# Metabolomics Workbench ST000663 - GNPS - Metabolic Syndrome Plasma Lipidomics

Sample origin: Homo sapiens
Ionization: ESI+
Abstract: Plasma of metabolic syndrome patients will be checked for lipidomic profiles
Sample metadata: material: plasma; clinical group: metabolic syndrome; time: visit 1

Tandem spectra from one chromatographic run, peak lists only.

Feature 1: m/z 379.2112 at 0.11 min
```
{214.953, 10000}
{256.964, 2993}
{232.963, 2006}
{172.943, 1273}
{154.930, 1259}
{337.013, 1238}
{274.974, 1161}
{258.958, 1016}
{275.008, 1003}
{149.022, 929}
{258.940, 543}
{198.965, 475}
{196.938, 437}
{379.216, 404}
{318.980, 370}
{145.916, 366}
{98.978, 344}
{300.997, 300}
{318.998, 293}
{232.071, 263}
{112.927, 257}
{256.878, 249}
```

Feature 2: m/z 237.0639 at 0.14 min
```
{98.976, 10000}
{158.997, 4326}
{195.036, 1415}
{159.033, 1338}
{177.006, 1301}
{219.052, 958}
{116.969, 804}
{219.021, 734}
{177.040, 641}
{116.986, 328}
{56.967, 250}
{177.046, 238}
{54.988, 225}
```

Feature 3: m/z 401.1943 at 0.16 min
```
{401.194, 10000}
{296.958, 1832}
{172.944, 1216}
{341.093, 854}
{214.954, 610}
{254.947, 554}
{252.942, 551}
{236.938, 427}
{314.866, 369}
{234.923, 319}
{174.924, 306}
{88.111, 304}
{192.984, 289}
{192.884, 289}
{357.019, 262}
{341.079, 256}
{289.066, 255}
{338.975, 255}
{280.929, 232}
{321.201, 124}
{296.936, 119}
```

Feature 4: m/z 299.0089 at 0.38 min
```
{135.003, 10000}
{299.009, 4268}
{217.013, 1335}
{217.081, 1085}
{187.000, 710}
{104.992, 667}
{239.001, 615}
{258.087, 597}
{180.893, 340}
{217.034, 320}
{225.098, 271}
{253.102, 259}
```

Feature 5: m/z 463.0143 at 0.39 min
```
{299.007, 10000}
{135.001, 7139}
{463.013, 5024}
{402.994, 2454}
{217.001, 2025}
{239.008, 1890}
{238.995, 1603}
{299.134, 1321}
{381.078, 1193}
{217.077, 675}
{202.980, 653}
{403.012, 613}
{164.921, 392}
{381.027, 298}
{365.119, 292}
{298.976, 264}
```

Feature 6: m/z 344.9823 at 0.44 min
```
{262.981, 10000}
{344.983, 8120}
{104.993, 2175}
{328.078, 717}
{181.020, 420}
{180.892, 364}
{180.961, 336}
{180.977, 294}
{136.976, 262}
{284.896, 211}
```

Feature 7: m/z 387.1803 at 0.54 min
```
{387.184, 10000}
{105.072, 8940}
{119.054, 1327}
{369.195, 1052}
{121.067, 937}
{327.080, 880}
{226.124, 732}
{207.045, 700}
{281.104, 408}
{59.064, 280}
{102.128, 246}
{77.042, 213}
```

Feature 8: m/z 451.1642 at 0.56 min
```
{451.169, 10000}
{434.151, 4265}
{331.132, 2681}
{407.134, 1982}
{433.156, 1533}
{395.111, 1465}
{117.010, 1063}
{147.114, 894}
{175.014, 542}
{377.084, 477}
```

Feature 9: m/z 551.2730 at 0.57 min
```
{137.072, 10000}
{551.277, 9049}
{515.387, 4458}
{453.158, 3095}
{415.213, 2667}
{438.207, 1827}
{119.081, 1587}
{437.201, 1521}
{135.084, 1014}
{119.090, 992}
{491.127, 967}
{417.061, 891}
{273.014, 721}
{491.269, 484}
{282.985, 367}
```

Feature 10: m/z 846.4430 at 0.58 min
```
{415.211, 10000}
{432.238, 4282}
{846.443, 1498}
{119.086, 1302}
{281.139, 954}
{135.081, 443}
{397.202, 264}
{295.119, 253}
```

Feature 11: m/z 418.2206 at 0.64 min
```
{418.221, 10000}
{119.085, 8560}
{120.090, 7222}
{121.093, 2986}
{135.076, 798}
{122.095, 708}
{119.049, 699}
{401.160, 550}
{347.261, 512}
{136.083, 427}
{105.072, 375}
{383.144, 358}
{383.161, 358}
{117.072, 297}
{135.091, 213}
{133.064, 211}
{107.081, 189}
```

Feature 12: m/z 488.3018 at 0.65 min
```
{488.301, 10000}
{74.096, 3345}
{119.087, 1547}
{415.199, 667}
{415.212, 667}
{135.079, 507}
{107.080, 451}
```

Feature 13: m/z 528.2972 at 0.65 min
```
{415.212, 10000}
{119.086, 3782}
{528.305, 3342}
{135.079, 1676}
{281.137, 746}
{129.057, 590}
{135.087, 584}
{260.003, 279}
```

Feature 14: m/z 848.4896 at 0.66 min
```
{416.216, 10000}
{415.212, 6880}
{417.219, 6226}
{433.242, 4531}
{432.238, 3179}
{434.246, 3049}
{119.086, 1725}
{120.089, 644}
{281.139, 563}
{282.142, 511}
{135.081, 433}
```

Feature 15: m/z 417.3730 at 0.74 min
```
{119.086, 10000}
{120.089, 6527}
{121.093, 1805}
{135.080, 1019}
{136.084, 677}
{283.144, 377}
{137.087, 261}
{107.087, 256}
{91.055, 253}
{133.065, 248}
{282.142, 232}
{117.071, 210}
```

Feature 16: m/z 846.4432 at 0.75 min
```
{415.211, 10000}
{432.238, 3650}
{846.442, 1196}
{119.086, 1154}
{281.139, 833}
{135.081, 372}
{397.201, 212}
```

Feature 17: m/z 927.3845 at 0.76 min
```
{513.179, 10000}
{867.364, 4246}
{927.383, 2908}
{453.164, 1232}
{415.213, 980}
{496.197, 260}
{281.140, 229}
```

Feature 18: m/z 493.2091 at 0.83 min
```
{451.166, 10000}
{493.210, 7144}
{395.101, 4773}
{331.133, 3347}
{433.155, 2478}
{377.094, 2191}
{387.190, 2139}
{369.189, 540}
{165.031, 531}
{227.042, 436}
{175.021, 421}
{313.123, 329}
{275.067, 329}
{321.034, 311}
{275.081, 260}
{181.023, 234}
{437.146, 207}
```

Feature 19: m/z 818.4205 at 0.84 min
```
{387.193, 10000}
{415.212, 5439}
{818.427, 2332}
{404.219, 2294}
{432.240, 2014}
{331.131, 1351}
{119.085, 818}
{801.400, 538}
{416.208, 392}
{417.225, 311}
{437.196, 273}
{434.262, 264}
{281.136, 219}
```

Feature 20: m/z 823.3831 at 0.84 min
```
{437.194, 10000}
{823.379, 2751}
{409.176, 1095}
{438.198, 713}
{408.184, 322}
{415.212, 292}
{416.223, 285}
{439.195, 225}
```

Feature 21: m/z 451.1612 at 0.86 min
```
{451.163, 10000}
{395.104, 3967}
{331.133, 2612}
{377.092, 2424}
{433.152, 1404}
{339.036, 1389}
{387.191, 1225}
{175.015, 1021}
{321.029, 785}
{165.030, 438}
{406.394, 392}
{387.204, 383}
{391.202, 289}
{275.062, 242}
{117.010, 237}
{181.024, 197}
{227.049, 183}
{275.073, 161}
{231.079, 148}
{433.173, 101}
{147.020, 89}
```

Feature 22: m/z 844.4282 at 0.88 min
```
{415.210, 10000}
{413.195, 6294}
{432.239, 3215}
{844.436, 2230}
{430.224, 2179}
{279.125, 1624}
{119.086, 1085}
{281.139, 748}
{263.126, 497}
{133.065, 436}
{460.268, 400}
{135.079, 392}
{295.120, 219}
```

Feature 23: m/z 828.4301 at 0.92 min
```
{397.201, 10000}
{414.228, 9458}
{415.209, 3213}
{828.436, 2415}
{119.084, 2316}
{432.239, 2002}
{263.129, 1692}
{135.079, 370}
{437.198, 366}
{247.128, 327}
{281.137, 294}
{460.276, 240}
{217.121, 222}
```

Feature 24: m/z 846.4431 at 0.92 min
```
{415.211, 10000}
{432.238, 3340}
{846.441, 1146}
{119.085, 1019}
{281.137, 790}
{135.079, 306}
```

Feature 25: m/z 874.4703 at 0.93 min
```
{460.268, 10000}
{415.210, 4053}
{443.245, 3799}
{425.232, 2749}
{874.458, 1866}
{309.165, 1155}
{119.086, 1050}
{432.240, 955}
{249.118, 775}
{281.133, 748}
{460.307, 602}
{710.294, 595}
{443.215, 577}
{489.353, 564}
{177.124, 509}
{438.201, 481}
{413.881, 363}
{147.116, 348}
{459.915, 219}
{459.325, 219}
{429.234, 211}
```

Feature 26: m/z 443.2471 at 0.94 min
```
{443.250, 10000}
{119.084, 2474}
{59.062, 2244}
{389.340, 1973}
{147.115, 1819}
{172.942, 1644}
{400.984, 1001}
{340.961, 923}
{339.002, 920}
{323.243, 674}
{339.024, 230}
{135.076, 218}
{264.134, 203}
{172.979, 164}
```

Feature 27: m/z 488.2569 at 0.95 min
```
{453.229, 10000}
{119.086, 8975}
{411.188, 7988}
{488.259, 6025}
{133.069, 3147}
{471.226, 2632}
{337.164, 2225}
{135.079, 1584}
{161.093, 1154}
{147.113, 735}
{137.065, 710}
{74.099, 261}
```

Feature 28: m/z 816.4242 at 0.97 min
```
{415.213, 10000}
{432.239, 4629}
{251.128, 3291}
{385.203, 2991}
{816.431, 2197}
{402.230, 2173}
{474.284, 2094}
{439.255, 1655}
{457.261, 1606}
{119.087, 1510}
{281.139, 1125}
{397.204, 801}
{133.064, 738}
{402.195, 729}
{263.126, 578}
{438.198, 527}
{261.111, 491}
{401.199, 448}
{457.245, 404}
{437.187, 351}
{416.245, 342}
{135.080, 341}
```

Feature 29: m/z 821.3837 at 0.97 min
```
{437.193, 10000}
{407.183, 7461}
{821.387, 3459}
{479.237, 528}
```

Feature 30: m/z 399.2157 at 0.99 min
```
{119.084, 10000}
{235.149, 2368}
{338.965, 2172}
{135.081, 1316}
{321.214, 1179}
{199.072, 1134}
{175.064, 919}
{356.983, 759}
{256.964, 703}
{279.118, 610}
{133.064, 590}
{203.113, 521}
{120.089, 520}
{299.158, 505}
{274.971, 485}
{265.138, 476}
{115.051, 470}
{91.055, 368}
{69.035, 364}
{57.079, 331}
{220.113, 325}
{220.126, 325}
```
